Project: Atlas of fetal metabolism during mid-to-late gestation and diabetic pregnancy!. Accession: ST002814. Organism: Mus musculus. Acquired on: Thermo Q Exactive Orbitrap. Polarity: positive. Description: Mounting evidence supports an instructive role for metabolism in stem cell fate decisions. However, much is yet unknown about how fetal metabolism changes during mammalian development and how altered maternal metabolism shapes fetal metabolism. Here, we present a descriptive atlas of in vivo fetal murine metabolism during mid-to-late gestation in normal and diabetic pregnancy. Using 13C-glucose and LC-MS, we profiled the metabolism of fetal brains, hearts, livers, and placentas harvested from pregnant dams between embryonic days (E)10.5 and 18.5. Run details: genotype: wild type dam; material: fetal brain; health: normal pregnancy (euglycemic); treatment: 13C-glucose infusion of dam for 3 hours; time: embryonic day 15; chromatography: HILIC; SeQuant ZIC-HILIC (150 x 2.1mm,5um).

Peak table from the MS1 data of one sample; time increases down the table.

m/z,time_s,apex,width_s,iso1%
592.8260,1101,3.7e4,27,-
105.0423,1101,3.5e4,28,-
508.8444,1101,3.5e4,31,-
208.9376,1101,3.4e4,34,-
552.8081,1101,3.1e4,31,-
147.9975,1101,3.0e4,24,-
228.9500,1101,2.7e4,69,-
873.8000,1101,2.3e4,24,-
358.8910,1101,2.2e4,24,-
946.7918,1101,2.2e4,24,-
216.0655,1101,1.9e4,55,-
862.8095,1101,1.8e4,24,-
636.7905,1101,1.7e4,24,-
717.3287,1101,1.5e4,17,95
759.3187,1101,1.5e4,17,-
143.9842,1101,1.5e4,34,-
843.3011,1101,1.4e4,17,-
675.3374,1101,1.4e4,17,-
633.3461,1101,1.2e4,17,115
770.3098,1101,1.2e4,20,-
927.2820,1101,1.2e4,17,-
165.0114,1101,1.1e4,31,-
104.0083,1101,1.1e4,17,-
720.7728,1101,1.1e4,27,-
528.8532,1101,1.1e4,20,-
748.3288,1101,9.9e3,17,-
875.7713,1101,9.8e3,17,-
804.7535,1101,9.6e3,24,-
622.3549,1101,9.1e3,17,-
591.3553,1101,7.4e3,17,-
592.7997,1101,7.4e3,13,-
146.1170,1101,7.3e3,316,-
528.8848,1101,6.7e3,27,-
300.2004,1101,6.5e3,65,-
70.3156,1101,6.2e3,13,-
99.0553,1101,6.1e3,17,-
447.3445,1101,4.9e3,48,-
128.9686,1104,4.0e4,24,-
128.9480,1104,2.2e4,24,-
682.8222,1104,2.0e4,14,-
184.9605,1104,1.9e4,66,-
724.8122,1104,1.7e4,17,-
808.7948,1104,1.6e4,14,-
861.7762,1104,1.3e4,14,-
735.8043,1104,1.3e4,14,-
693.8127,1104,1.2e4,17,-
777.7945,1104,1.2e4,17,-
713.8218,1104,1.1e4,24,-
934.7685,1104,9.0e3,17,-
128.9364,1108,2.8e4,31,-
816.7820,1108,2.2e4,14,-
640.8306,1108,1.7e4,20,-
168.9205,1108,1.3e4,38,-
651.8217,1108,9.1e3,14,-
250.8905,1111,1.8e5,17,-
312.8904,1111,9.8e4,17,-
334.8722,1111,7.5e4,14,-
290.8827,1111,7.5e4,17,-
542.8545,1111,5.0e4,14,-
396.8724,1111,4.9e4,14,-
356.8540,1111,4.0e4,14,-
648.8183,1111,3.4e4,14,-
564.8364,1111,3.3e4,11,-
418.8546,1111,3.1e4,14,-
374.8904,1111,2.9e4,17,-
732.7999,1111,2.9e4,14,-
396.8465,1111,2.6e4,14,-
480.8545,1111,2.2e4,14,-
268.9009,1111,2.0e4,20,-
670.7996,1111,1.8e4,14,-
144.9072,1111,1.7e4,27,-
440.8365,1111,1.5e4,14,-
458.8723,1111,1.4e4,14,-
710.8181,1111,1.3e4,14,-
740.7854,1111,9.9e3,24,-
144.8805,1111,9.5e3,24,-
350.8461,1115,5.1e4,17,-
290.9086,1115,4.5e4,21,-
228.9088,1115,4.3e4,21,-
558.8283,1115,3.9e4,14,-
186.9173,1115,3.7e4,21,-
372.8279,1115,2.6e4,14,-
144.9455,1115,2.3e4,17,-
84.9115,1115,1.9e4,31,-
144.9733,1115,1.9e4,17,-
224.9114,1115,1.4e4,14,-
86.9088,1115,8.5e3,21,-
266.8643,1118,1.6e5,17,-
328.8643,1118,8.0e4,17,-
306.8566,1118,4.9e4,17,-
574.8020,1118,3.9e4,14,-
412.8462,1118,3.5e4,14,-
612.7579,1118,2.8e4,14,-
268.8623,1118,2.2e4,17,-
390.8643,1118,1.9e4,17,-
308.8805,1118,1.0e4,24,-
136.9457,1118,9.8e3,31,-
244.9240,1118,7.3e3,14,-
202.8911,1121,6.4e4,34,-
244.8825,1121,5.3e4,31,-
366.8200,1121,4.1e4,14,-
590.7761,1121,3.9e4,17,-
322.8306,1121,3.8e4,24,-
428.8203,1121,3.8e4,17,-
628.7319,1121,3.0e4,13,-
156.9449,1121,2.2e4,45,-
272.0316,1121,1.9e4,41,-
490.8202,1121,1.8e4,17,-
528.7761,1121,1.7e4,24,-
246.8808,1121,9.7e3,17,-
122.9452,1125,1.7e5,38,-
306.8825,1125,5.9e4,31,-
80.9541,1125,5.5e4,38,-
160.9222,1125,3.6e4,17,-
728.6871,1125,2.6e4,20,-
160.9547,1125,1.9e4,34,-
828.6422,1125,1.7e4,24,-
928.5977,1125,1.4e4,24,-
690.7313,1125,1.2e4,24,-
160.9100,1125,8.7e3,24,-
228.0057,1125,8.4e3,21,-
282.8382,1128,2.0e5,31,-
344.8382,1128,9.6e4,31,-
606.7502,1128,6.3e4,27,-
444.7942,1128,6.0e4,27,-
382.7940,1128,4.8e4,27,-
644.7058,1128,4.2e4,31,-
94.9189,1128,3.5e4,14,-
160.8770,1128,3.5e4,20,-
506.7941,1128,3.0e4,27,-
406.8386,1128,3.0e4,31,-
160.8938,1128,2.8e4,31,-
222.9009,1128,2.7e4,31,-
421.1714,1128,2.3e4,79,-
164.8969,1128,2.3e4,31,-
346.8360,1128,2.2e4,27,-
608.7486,1128,2.0e4,28,-
706.7049,1128,2.0e4,31,-
646.7041,1128,1.9e4,28,-
157.9790,1128,1.9e4,76,-
944.5729,1128,1.7e4,34,-
178.9021,1128,1.6e4,34,-
806.6614,1128,1.5e4,34,-
124.9433,1128,1.4e4,38,-
340.8024,1128,1.3e4,24,-
633.7140,1128,1.3e4,28,-
350.0055,1128,1.3e4,31,-
420.7503,1128,1.2e4,65,-
160.8923,1128,1.2e4,27,-
882.5709,1128,1.1e4,45,-
610.7007,1128,1.1e4,55,-
546.7478,1128,9.3e3,20,-
508.7924,1128,8.9e3,17,-
78.9484,1128,8.4e3,27,-
262.8545,1131,8.9e4,24,-
362.8100,1131,6.8e4,24,-
560.7237,1131,4.6e4,38,18
284.8363,1131,4.5e4,31,-
94.9049,1131,4.1e4,20,-
722.6791,1131,4.1e4,27,-
744.6610,1131,3.3e4,28,-
153.9572,1131,2.7e4,96,-
524.7665,1131,2.6e4,28,-
544.7501,1131,2.6e4,31,-
724.6779,1131,2.5e4,20,33
176.8642,1131,2.4e4,24,-
446.7920,1131,1.8e4,27,-
844.6166,1131,1.8e4,38,-
746.6599,1131,1.7e4,31,-
318.7819,1131,1.4e4,20,-
436.7229,1131,1.4e4,24,-
198.8977,1131,1.4e4,27,-
342.8264,1131,1.4e4,24,-
302.8080,1131,1.3e4,17,-
846.6154,1131,1.3e4,24,-
180.8768,1131,1.3e4,17,-
803.6252,1131,1.3e4,24,-
351.0975,1131,1.2e4,28,-
200.9202,1131,1.2e4,38,-
708.7031,1131,1.2e4,31,-
842.6098,1131,1.1e4,24,-
680.6529,1131,1.1e4,31,-
811.6114,1131,1.1e4,27,-
669.6652,1131,1.1e4,52,-
946.5686,1131,1.0e4,31,-
220.8631,1131,8.6e3,24,-
212.1371,1131,6.5e3,24,-
438.7861,1135,2.0e5,24,5
180.8707,1135,1.3e5,24,-
288.0054,1135,1.3e5,41,8
234.8388,1135,1.3e5,24,-
476.7420,1135,1.2e5,24,-
460.7680,1135,1.2e5,28,-
622.7240,1135,1.1e5,31,-
243.9795,1135,1.1e5,38,-
300.8100,1135,1.1e5,24,-
79.9900,1135,1.1e5,28,-
316.7839,1135,1.0e5,24,-
422.8123,1135,1.0e5,24,-
538.7419,1135,9.8e4,24,-
638.6977,1135,9.4e4,31,-
522.7683,1135,8.9e4,24,-
277.0935,1135,8.0e4,76,13
398.7681,1135,7.2e4,28,-
660.6795,1135,6.9e4,41,22
198.9220,1135,6.5e4,62,-
232.0394,1135,6.2e4,68,-
240.8727,1135,5.9e4,24,-
478.7400,1135,5.6e4,24,-
414.7420,1135,5.5e4,27,-
624.7222,1135,5.5e4,27,17
640.6961,1135,5.4e4,27,24
540.7401,1135,4.6e4,24,-
462.7659,1135,4.3e4,28,-
160.8791,1135,4.0e4,31,-
370.7521,1135,3.8e4,24,-
160.9077,1135,3.4e4,31,-
254.8639,1135,3.2e4,69,-
424.8100,1135,3.0e4,24,-
152.9196,1135,3.0e4,86,-
400.7660,1135,2.9e4,24,-
822.6355,1135,2.8e4,41,-
280.8264,1135,2.6e4,24,-
416.7399,1135,2.4e4,24,-
98.9259,1135,2.3e4,28,-
216.9084,1135,2.2e4,76,-
273.0724,1135,2.1e4,34,-
372.7503,1135,2.0e4,20,-
380.7819,1135,1.9e4,24,-
356.7760,1135,1.9e4,20,-
482.7498,1135,1.8e4,27,-
160.9062,1135,1.7e4,31,-
578.6955,1135,1.7e4,55,-
178.8471,1135,1.6e4,20,-
498.7237,1135,1.5e4,27,-
384.7921,1135,1.4e4,31,-
878.5640,1135,1.4e4,52,-
840.6086,1135,1.3e4,48,-
582.7053,1135,1.3e4,28,-
782.6151,1135,1.3e4,45,-
598.6788,1135,1.3e4,55,-
236.8369,1135,1.2e4,20,-
174.8952,1135,1.2e4,34,-
568.7099,1135,1.2e4,31,-
240.8857,1135,1.2e4,20,-
112.9311,1135,1.2e4,100,-
178.8645,1135,1.1e4,20,-
960.5462,1135,1.1e4,28,-
591.7234,1135,1.1e4,41,-
753.6457,1135,1.0e4,31,-
702.6675,1135,1.0e4,34,-
752.6460,1135,1.0e4,34,-
542.7389,1135,1.0e4,24,-
733.6691,1135,9.8e3,27,-
922.5903,1135,9.6e3,31,-
750.6427,1135,9.4e3,45,-
154.9173,1135,8.9e3,79,-
764.6339,1135,8.8e3,27,-
592.7226,1135,8.3e3,55,-
703.6686,1135,8.2e3,38,-
898.5464,1135,7.9e3,48,-
784.6138,1135,7.8e3,34,-
721.6455,1135,7.3e3,24,-
354.7781,1138,5.1e4,28,-
676.6532,1138,4.9e4,27,-
176.8119,1138,4.8e4,24,-
94.9405,1138,4.4e4,28,-
172.9187,1138,4.2e4,79,-
760.6351,1138,4.0e4,52,-
576.6974,1138,3.8e4,27,-
160.9242,1138,3.7e4,28,-
738.6527,1138,3.6e4,34,-
194.8762,1138,3.6e4,86,-
94.9330,1138,3.2e4,24,-
176.8810,1138,3.0e4,28,-
124.0965,1138,2.9e4,634,-
762.6337,1138,2.8e4,31,-
678.6513,1138,2.4e4,52,-
740.6518,1138,2.2e4,27,62
838.6096,1138,2.2e4,27,-
94.9267,1138,2.1e4,27,-
776.6086,1138,2.1e4,52,-
213.0933,1138,2.1e4,72,-
860.5919,1138,2.0e4,48,63
876.5646,1138,1.6e4,52,-
245.9779,1138,1.4e4,41,-
698.6341,1138,1.4e4,21,-
178.8987,1138,1.4e4,24,-
734.6687,1138,1.3e4,34,-
250.0945,1138,1.3e4,38,-
684.6904,1138,1.2e4,34,-
710.6555,1138,1.2e4,38,-
89.0687,1138,1.2e4,31,-
700.6648,1138,1.2e4,55,-
514.6972,1138,1.1e4,20,-
81.9881,1138,1.1e4,24,-
171.1371,1138,1.1e4,253,-
683.6917,1138,1.0e4,38,-
664.6768,1138,1.0e4,31,-
649.6878,1138,9.9e3,48,-
826.6343,1138,9.7e3,24,-
711.6556,1138,9.5e3,48,-
719.6426,1138,9.4e3,28,-
784.6465,1138,8.3e3,31,-
133.9790,1138,7.9e3,31,-
159.9581,1138,7.8e3,41,-
580.6976,1138,7.6e3,28,-
212.9111,1138,7.4e3,17,-
900.5411,1138,7.1e3,38,-
176.8992,1142,6.7e4,31,-
94.9394,1142,4.6e4,28,-
94.9540,1142,3.6e4,21,-
176.9360,1142,3.5e4,21,-
94.9059,1142,1.5e4,38,-
792.6343,1142,1.5e4,24,-
798.5904,1142,1.4e4,58,-
650.6875,1142,1.4e4,38,-
692.6784,1142,1.3e4,34,-
351.1298,1142,9.0e3,104,-
180.9852,1142,8.0e3,31,-
143.9262,1142,8.0e3,14,-
834.6241,1142,6.4e3,27,-
137.9798,1145,3.1e4,96,-
260.8977,1145,1.4e4,72,-
800.6216,1145,6.9e3,24,-
139.9774,1149,7.2e3,69,-
90.1109,1152,6.3e3,69,-
81.0173,1156,7.6e3,582,-
250.0635,1159,7.9e3,34,-
89.1075,1163,1.1e5,115,-
212.0120,1166,3.9e4,52,-
249.9447,1166,7.6e3,35,-
600.7091,1166,6.5e3,41,-
88.0580,1166,5.3e3,201,-
156.9801,1166,5.0e3,17,-
198.0063,1166,5.0e3,28,-
118.0818,1166,4.3e3,150,-
174.9168,1170,4.6e3,34,-
536.6667,1173,7.1e3,38,-
500.6991,1173,6.9e3,28,-
256.8616,1173,5.6e3,31,-
538.6654,1173,5.5e3,14,-
212.0734,1176,1.1e4,38,-
387.9613,1176,6.6e3,38,-
252.0543,1176,6.2e3,38,-
292.8288,1176,5.9e3,31,-
84.0811,1176,5.1e3,17,-
280.8431,1176,5.1e3,24,-
101.0710,1176,4.7e3,70,-
336.8089,1180,2.2e4,38,-
234.8643,1180,1.9e4,38,-
372.7765,1180,1.2e4,38,-
418.7541,1180,1.1e4,45,-
374.7741,1180,5.3e3,27,-
456.7196,1180,5.0e3,20,-
135.0800,1180,4.7e3,24,-
290.8307,1183,1.6e4,41,-
332.7873,1183,1.3e4,41,-
332.8404,1183,1.1e4,31,-
236.8624,1183,1.0e4,41,-
454.7225,1183,9.5e3,38,-
520.6916,1183,7.1e3,38,-
100.0394,1183,4.3e3,17,-
250.8423,1186,2.8e4,41,-
402.7803,1186,6.9e3,35,-
124.0408,1186,6.1e3,35,-
274.8571,1190,1.8e4,28,-
316.8139,1190,1.4e4,28,-
320.8353,1190,1.3e4,41,-
356.8023,1190,1.3e4,31,-
250.8957,1190,1.3e4,31,-
438.7484,1190,1.1e4,38,-
410.8178,1190,1.1e4,21,-
212.8511,1190,9.3e3,41,-
235.9020,1190,6.8e3,55,-
252.8400,1190,6.7e3,17,-
406.8382,1190,6.3e3,20,-
504.7181,1190,4.8e3,14,-
414.7870,1190,4.6e3,17,-
218.8905,1194,2.7e4,24,-
238.8902,1194,1.8e4,31,-
590.7761,1194,9.1e3,24,-
316.8671,1194,9.0e3,21,-
422.7740,1194,8.5e3,17,-
366.8201,1194,8.2e3,24,-
328.8725,1194,7.5e3,18,-
294.8847,1194,6.1e3,24,-
276.8551,1194,5.8e3,14,-
346.8362,1194,5.6e3,14,-
201.1588,1194,4.9e3,90,-
516.8408,1194,4.8e3,18,-
446.7922,1194,4.7e3,17,-
234.8688,1197,2.7e4,25,-
211.9563,1197,1.3e4,42,-
196.8776,1197,1.0e4,28,-
220.8889,1197,9.3e3,24,-
372.8620,1197,9.0e3,21,-
200.9345,1197,8.9e3,31,-
244.8824,1197,8.4e3,28,-
428.8202,1197,8.0e3,21,-
